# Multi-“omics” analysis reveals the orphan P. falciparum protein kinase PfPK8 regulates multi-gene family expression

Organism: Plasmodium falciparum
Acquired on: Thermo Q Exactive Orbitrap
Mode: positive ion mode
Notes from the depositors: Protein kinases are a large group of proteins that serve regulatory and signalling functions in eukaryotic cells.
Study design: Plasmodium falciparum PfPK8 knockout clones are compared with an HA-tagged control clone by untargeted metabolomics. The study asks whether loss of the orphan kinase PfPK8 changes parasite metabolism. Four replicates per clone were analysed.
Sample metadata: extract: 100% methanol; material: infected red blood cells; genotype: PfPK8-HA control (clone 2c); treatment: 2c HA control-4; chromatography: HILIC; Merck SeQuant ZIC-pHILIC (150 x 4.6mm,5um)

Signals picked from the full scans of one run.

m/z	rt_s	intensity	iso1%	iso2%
682.520	761	1.4e5	-	-
329.244	761	1.4e5	-	-
419.315	761	1.2e5	-	-
277.103	762	5.8e5	-	-
231.134	762	4.9e5	-	-
117.068	762	2.9e5	-	-
147.065	762	2.7e5	-	-
100.112	762	2.4e5	-	-
376.145	762	2.3e5	-	-
177.043	762	2.1e5	-	-
196.133	762	1.7e5	-	-
200.113	762	1.5e5	-	-
302.565	762	1.4e5	82	-
134.045	762	1.4e5	-	-
177.623	762	1.2e5	-	-
451.327	762	1.2e5	-	-
165.076	762	1.2e5	-	-
345.046	763	2.9e5	-	-
340.805	763	2.1e5	-	-
669.179	763	1.8e5	-	-
277.731	763	1.3e5	-	-
367.027	763	1.1e5	-	-
193.122	763	1.1e5	-	-
231.098	764	8.1e5	13	-
213.160	764	1.5e5	-	-
718.021	764	1.3e5	-	-
116.063	765	8.8e5	5	-
116.085	765	5.8e5	-	-
262.128	765	5.5e5	-	-
247.092	765	5.3e5	7	-
116.058	765	4.7e5	9	-
178.071	765	4.5e5	-	-
327.158	765	4.5e5	-	-
111.044	765	3.0e5	-	-
116.039	765	2.8e5	-	-
116.054	765	2.4e5	-	-
452.360	765	1.4e5	-	-
275.135	765	1.3e5	-	-
340.303	766	5.1e5	-	-
453.411	766	1.7e5	-	-
362.155	766	1.2e5	-	-
110.071	766	1.2e5	-	-
274.092	767	2.6e5	-	-
138.053	767	1.8e5	-	-
340.193	767	1.1e5	-	-
493.214	768	2.1e5	-	-
241.155	768	2.0e5	-	-
172.133	769	2.3e5	-	-
340.215	770	4.8e5	-	-
360.140	770	3.3e5	-	-
395.177	770	3.2e5	-	-
212.074	770	2.2e5	-	-
379.153	770	2.1e5	-	-
327.088	770	1.7e5	-	-
297.145	770	1.2e5	-	-
284.222	771	2.4e5	-	-
258.181	771	1.5e5	-	-
189.123	772	3.3e5	-	-
416.107	772	2.8e5	-	-
247.129	772	1.4e5	-	-
393.169	772	1.4e5	-	-
374.239	773	1.1e6	16	-
363.155	773	1.1e6	30	-
220.037	773	6.9e5	-	-
349.117	773	6.6e5	19	-
400.133	773	5.6e5	20	-
226.045	773	3.8e5	-	-
123.044	773	3.8e5	-	-
385.137	773	3.1e5	-	-
559.224	773	3.1e5	26	-
314.084	773	1.9e5	-	-
129.055	773	1.8e5	-	-
265.085	773	1.8e5	-	-
253.079	773	1.7e5	-	-
161.081	773	1.7e5	-	-
334.259	773	1.6e5	-	-
473.176	773	1.4e5	-	-
340.328	773	1.3e5	-	-
218.139	773	1.1e5	-	-
340.204	774	2.8e5	-	-
147.044	774	2.4e5	-	-
119.049	774	2.0e5	-	-
183.102	774	1.2e5	-	-
242.019	774	1.2e5	-	-
196.105	775	1.4e5	-	-
358.161	775	1.4e5	-	-
433.168	776	1.3e5	-	-
351.250	777	1.5e5	-	-
370.052	777	1.2e5	-	-
205.068	778	4.6e5	-	-
224.128	778	4.4e5	-	-
199.069	778	4.4e5	-	-
300.203	778	3.2e5	-	-
194.118	778	2.8e5	-	-
375.222	778	2.7e5	-	-
221.041	778	1.8e5	-	-
215.043	778	1.7e5	-	-
797.249	778	1.5e5	25	-
101.060	778	1.4e5	-	-
143.070	778	1.4e5	-	-
195.065	778	1.2e5	-	-
178.107	778	1.1e5	-	-
686.098	778	1.1e5	-	-
256.081	779	7.5e5	-	-
177.086	779	7.1e5	-	-
130.966	779	2.5e5	-	-
217.068	779	2.3e5	-	-
159.076	779	2.3e5	-	-
229.155	779	2.0e5	-	-
136.043	779	1.8e5	-	-
215.128	779	1.6e5	-	-
322.187	779	1.5e5	-	-
340.191	779	1.4e5	-	-
193.082	779	1.2e5	-	-
304.175	779	1.2e5	-	-
113.060	779	1.1e5	-	-
144.982	781	7.2e5	-	-
234.077	781	4.4e5	-	-
414.162	781	3.0e5	-	-
340.224	781	2.5e5	-	-
476.271	781	1.3e5	-	-
340.216	782	5.0e5	42	-
252.096	782	3.3e5	-	-
230.090	782	3.3e5	-	-
440.262	782	3.0e5	-	-
340.315	782	2.3e5	-	-
453.276	782	1.7e5	-	-
390.213	782	1.4e5	-	-
124.039	782	1.3e5	-	-
296.085	783	2.9e5	-	-
357.213	783	2.0e5	-	-
334.259	783	1.5e5	-	-
230.138	784	4.2e5	-	-
232.118	784	2.9e5	-	-
666.131	784	1.8e5	-	-
220.634	786	3.0e5	-	-
212.068	786	1.3e5	-	-
320.091	787	8.6e5	14	-
342.073	787	3.3e5	20	-
441.201	787	3.0e5	-	-
348.774	787	2.5e5	-	-
313.114	787	2.3e5	-	-
434.207	787	1.5e5	-	-
292.102	787	1.4e5	-	-
270.120	788	1.0e6	12	-
100.112	788	2.7e5	-	-
366.132	788	2.5e5	-	-
358.047	788	2.0e5	-	-
268.069	788	1.5e5	-	-
672.844	788	1.4e5	-	-
339.753	788	1.2e5	-	-
664.116	789	5.6e5	32	-
195.065	789	1.2e5	-	-
123.040	790	1.3e5	-	-
513.126	791	6.8e5	20	-
489.266	791	6.2e5	13	-
648.121	791	3.8e5	30	-
245.186	791	3.3e5	-	-
163.075	791	1.1e5	-	-
233.077	791	1.1e5	-	-
512.283	792	1.7e5	-	-
201.179	792	1.1e5	-	-
285.070	793	1.3e5	-	-
257.066	794	4.7e5	23	-
324.565	794	3.8e5	-	-
162.112	794	3.3e5	-	-
332.562	794	3.3e5	35	-
235.173	794	2.1e5	-	-
540.228	794	1.4e5	-	-
257.150	794	1.3e5	-	-
322.107	794	1.2e5	-	-
200.176	795	7.9e5	-	-
263.087	795	3.8e5	-	-
472.251	795	3.1e5	22	-
129.102	795	2.6e5	-	-
495.102	795	2.2e5	-	-
378.212	795	1.7e5	-	-
362.076	795	1.2e5	-	-
225.160	795	1.1e5	-	-
362.216	795	1.1e5	-	-
518.246	796	3.4e5	29	-
160.133	796	2.8e5	-	-
331.077	797	2.8e5	-	-
204.009	797	2.0e5	-	-
347.050	797	1.1e5	-	-
188.035	798	2.8e5	-	-
168.049	798	2.2e5	-	-
550.237	798	1.2e5	-	-
146.118	799	3.7e5	-	-
255.095	799	2.6e5	-	-
352.055	801	2.5e5	-	-
412.304	801	1.5e5	-	-
860.857	801	1.2e5	82	-
768.121	801	1.2e5	-	-
260.169	801	1.2e5	-	-
180.087	802	2.9e5	-	-
167.057	802	2.4e5	-	-
203.053	802	1.9e5	-	-
100.112	802	1.6e5	-	-
311.124	802	1.6e5	-	-
637.155	802	1.1e5	-	-
446.261	803	5.6e5	23	-
223.634	803	3.3e5	25	-
275.160	803	2.8e5	-	-
654.270	803	2.8e5	36	-
327.142	803	1.8e5	-	-
474.123	803	1.7e5	-	-
303.068	803	1.3e5	-	-
632.288	804	6.4e5	27	-
308.053	804	2.1e5	-	-
362.166	804	1.7e5	-	-
340.294	805	1.9e5	-	-
490.249	806	2.6e5	-	-
392.033	806	2.3e5	-	-
615.175	806	1.6e5	-	-
261.119	806	1.5e5	-	-
272.197	806	1.2e5	-	-
216.179	806	1.1e5	-	-
198.097	807	3.4e5	-	-
677.134	807	3.0e5	-	-
308.129	807	2.4e5	-	-
220.093	807	1.7e5	-	-
237.064	807	1.4e5	-	-
621.250	807	1.3e5	-	-
162.076	807	1.2e5	-	-
340.303	808	4.8e5	39	-
479.272	808	2.0e5	-	-
656.158	809	1.6e5	-	-
163.075	810	1.2e5	-	-
597.111	810	1.2e5	-	-
348.024	811	9.2e5	-	-
340.215	811	6.2e5	36	-
308.053	811	2.4e5	-	-
453.275	811	2.4e5	-	-
571.309	811	1.9e5	-	-
112.050	811	1.6e5	-	-
90.055	811	1.6e5	-	-
462.348	811	1.6e5	-	-
161.081	811	1.4e5	-	-
307.213	811	1.3e5	-	-
519.178	811	1.3e5	-	-
285.048	811	1.1e5	-	-
290.160	811	1.1e5	-	-
734.568	811	1.1e5	-	-
442.326	811	1.1e5	-	-
348.106	812	5.9e5	-	-
250.048	812	4.3e5	-	-
560.161	812	3.0e5	40	-
314.280	812	1.7e5	-	-
814.686	812	1.6e5	-	-
136.056	813	2.2e5	-	-
316.150	813	2.1e5	-	-
87.016	813	2.0e5	-	-
427.048	813	1.6e5	-	-
409.139	813	1.4e5	-	-
269.074	813	1.3e5	-	-
368.145	813	1.2e5	-	-
186.136	813	1.2e5	-	-
302.899	813	1.2e5	-	-
454.848	813	1.1e5	-	-
386.026	814	4.1e5	-	-
220.082	814	1.8e5	-	-
235.172	814	1.7e5	-	-
1042.197	815	6.0e5	42	9
655.154	815	5.2e5	-	-
732.192	815	3.8e5	33	-
97.029	815	3.7e5	-	-
247.128	815	3.2e5	-	-
1064.174	815	2.1e5	-	-
97.025	815	1.3e5	-	-
1002.212	815	1.2e5	-	-
98.984	815	1.2e5	-	-
717.115	815	6.7e5	34	-
426.048	815	6.0e5	-	-
146.980	815	4.7e5	-	-
193.068	815	3.3e5	-	-
136.056	815	2.4e5	-	-
100.112	815	2.4e5	-	-
274.188	815	1.8e5	-	-
733.086	815	1.6e5	-	-
342.166	815	1.6e5	-	-
351.077	815	1.2e5	-	-
596.216	817	5.6e5	30	-
156.077	817	3.7e5	-	-
134.028	817	3.0e5	-	-
259.093	817	1.8e5	-	-
247.104	817	1.7e5	-	-
226.144	817	1.4e5	-	-
339.754	817	1.4e5	-	-
739.096	817	1.2e5	-	-
285.241	817	1.1e5	-	-
762.597	817	1.1e5	-	-
348.129	817	4.0e5	-	-
340.316	817	2.5e5	-	-
385.076	817	2.2e5	-	-
340.225	818	2.7e5	-	-
407.110	818	2.6e5	-	-
227.677	818	2.5e5	-	-
413.177	818	2.3e5	-	-
412.304	818	1.6e5	-	-
481.246	818	1.3e5	73	-
613.416	818	1.2e5	-	-
290.081	818	1.2e5	-	-
701.492	818	1.2e5	-	-
212.112	819	9.0e5	9	-
315.059	819	4.2e5	-	-
251.164	819	3.8e5	-	-
303.166	819	3.4e5	-	-
130.966	819	2.9e5	-	-
167.034	819	2.8e5	-	-
133.049	819	1.8e5	-	-
269.194	819	1.4e5	-	-
204.123	819	1.3e5	-	-
196.133	819	1.2e5	-	-
215.095	819	1.1e5	-	-
380.167	819	1.1e5	-	-
423.084	819	1.1e5	-	-
299.085	820	4.5e5	-	-
132.965	820	1.3e5	-	-
406.131	821	4.7e5	16	-
479.199	821	2.0e5	-	-
205.082	821	1.5e5	-	-
566.110	821	1.1e5	-	-
219.048	822	7.7e5	-	-
384.150	822	7.1e5	-	-
179.055	822	4.4e5	-	-
340.303	822	4.0e5	-	-
235.022	822	2.2e5	-	-
593.244	822	2.0e5	43	-
401.176	822	1.6e5	-	-
522.278	822	1.5e5	-	-
424.156	822	1.4e5	-	-
212.069	822	1.2e5	-	-
222.097	822	1.1e5	-	-
422.106	823	2.3e5	-	-
340.204	823	2.2e5	-	-
197.066	823	1.6e5	-	-
248.076	823	1.3e5	-	-
495.102	823	1.2e5	-	-
230.066	824	1.8e5	-	-
100.112	824	1.8e5	-	-
148.071	824	1.6e5	-	-
217.068	824	1.3e5	-	-
138.055	824	1.2e5	-	-
340.191	824	1.2e5	-	-
177.623	824	1.1e5	-	-
290.172	825	3.0e5	-	-
300.085	825	1.6e5	-	-
352.055	825	1.2e5	-	-
457.269	825	1.1e5	-	-
566.218	826	2.5e5	-	-
268.164	826	2.2e5	-	-
349.766	826	1.9e5	-	-
155.043	826	1.7e5	-	-
302.565	826	1.6e5	-	-
569.192	826	1.2e5	-	-
133.061	827	5.8e5	-	-
170.042	827	5.6e5	-	-
190.071	827	3.8e5	-	-
544.236	827	1.8e5	-	-
335.064	827	1.5e5	-	-
186.016	827	1.2e5	-	-
271.033	827	1.1e5	-	-
233.077	828	1.1e6	27	-
205.068	828	3.2e5	-	-
147.065	828	2.2e5	-	-
255.059	828	2.2e5	-	-
547.211	828	1.5e5	-	-
168.077	828	1.3e5	-	-
146.165	829	2.4e5	-	-
212.078	829	1.8e5	-	-
553.264	829	1.6e5	-	-
273.052	829	1.4e5	-	-
285.070	830	6.0e5	14	-
340.225	830	3.3e5	-	-
200.113	830	1.4e5	-	-
304.114	831	4.3e5	-	-
301.043	831	3.7e5	-	-
259.113	831	2.8e5	-	-
508.261	831	2.2e5	-	-
380.130	831	1.7e5	-	-
361.208	832	2.8e5	-	-
702.072	832	1.9e5	-	-
289.164	832	1.8e5	-	-
131.053	832	1.4e5	-	-
204.098	832	1.3e5	-	-
454.847	832	1.2e5	-	-
410.140	833	1.1e6	15	-
686.098	833	8.9e5	29	-
249.108	833	5.4e5	-	-
148.073	833	3.9e5	-	-
253.085	833	2.7e5	-	-
470.261	833	1.6e5	-	-
320.093	833	1.3e5	-	-
686.597	833	1.2e5	-	-
136.021	833	1.2e5	-	-
309.129	834	2.7e5	-	-
150.065	834	1.9e5	-	-
129.055	834	1.8e5	-	-
149.058	834	1.2e5	-	-
